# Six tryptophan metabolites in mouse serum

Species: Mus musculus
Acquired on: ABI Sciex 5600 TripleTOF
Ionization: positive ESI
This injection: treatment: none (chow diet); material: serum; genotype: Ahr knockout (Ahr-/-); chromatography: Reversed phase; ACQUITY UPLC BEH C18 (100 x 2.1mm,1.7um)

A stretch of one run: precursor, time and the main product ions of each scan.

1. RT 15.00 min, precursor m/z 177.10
(59.9322 0.24)
(65.0373 0.07)
(67.0545 0.10)
(91.0509 0.04)
(94.9008 0.13)
(95.0819 0.06)
(135.9265 0.56)
(149.0239 1.00)

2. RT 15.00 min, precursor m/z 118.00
(55.9347 0.05)
(57.9341 0.05)
(58.0654 1.00)
(59.0743 0.23)
(59.9301 0.14)
(61.9304 0.07)
(72.9367 0.05)
(76.9311 0.04)
(76.9370 0.09)
(98.9615 0.05)

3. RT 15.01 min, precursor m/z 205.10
(91.0513 0.32)
(117.0660 0.05)
(117.0724 0.14)
(123.0811 1.00)
(123.0894 0.20)
(149.0254 0.11)
(149.1331 0.05)
(187.1103 0.06)

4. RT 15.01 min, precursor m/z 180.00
(63.0010 0.46)
(73.0308 1.00)

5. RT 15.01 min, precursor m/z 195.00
(55.0520 0.05)
(65.0394 0.14)
(77.0391 0.59)
(95.0491 1.00)
(121.0288 0.98)
(121.1089 0.05)
(123.0760 0.07)
(135.0810 0.05)
(136.0424 0.05)
(137.1023 0.07)
(139.0429 0.08)
(149.0597 0.63)
(163.0766 0.19)
(167.0721 0.93)

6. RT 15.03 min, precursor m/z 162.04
(57.9383 0.06)
(58.9418 0.06)
(70.0680 0.19)
(73.0288 1.00)
(98.9609 0.23)
(99.9712 0.05)
(115.9680 0.05)
(116.0724 0.78)
(127.9736 0.08)
(144.0485 0.09)
(146.0971 0.43)

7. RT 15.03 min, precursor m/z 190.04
(190.0805 0.67)
(190.1223 1.00)
(190.1583 0.67)

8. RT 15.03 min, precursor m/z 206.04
(118.9488 0.33)
(124.0834 1.00)

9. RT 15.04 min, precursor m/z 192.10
(192.1333 1.00)
(192.1734 0.75)

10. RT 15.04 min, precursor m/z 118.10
(55.9329 0.05)
(58.0660 1.00)
(59.0720 0.19)
(59.0809 0.10)
(59.9290 0.14)
(61.9279 0.12)
(72.9360 0.16)
(76.9316 0.16)

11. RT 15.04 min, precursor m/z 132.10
(61.9263 0.25)
(62.9281 1.00)
(90.9061 0.24)
(103.9538 0.40)

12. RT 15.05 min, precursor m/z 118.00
(58.0658 1.00)
(59.0726 0.31)
(59.9294 0.08)
(59.9345 0.05)
(61.9260 0.05)
(71.9284 0.06)
(72.9349 0.23)
(76.9339 0.14)
(99.9648 0.05)
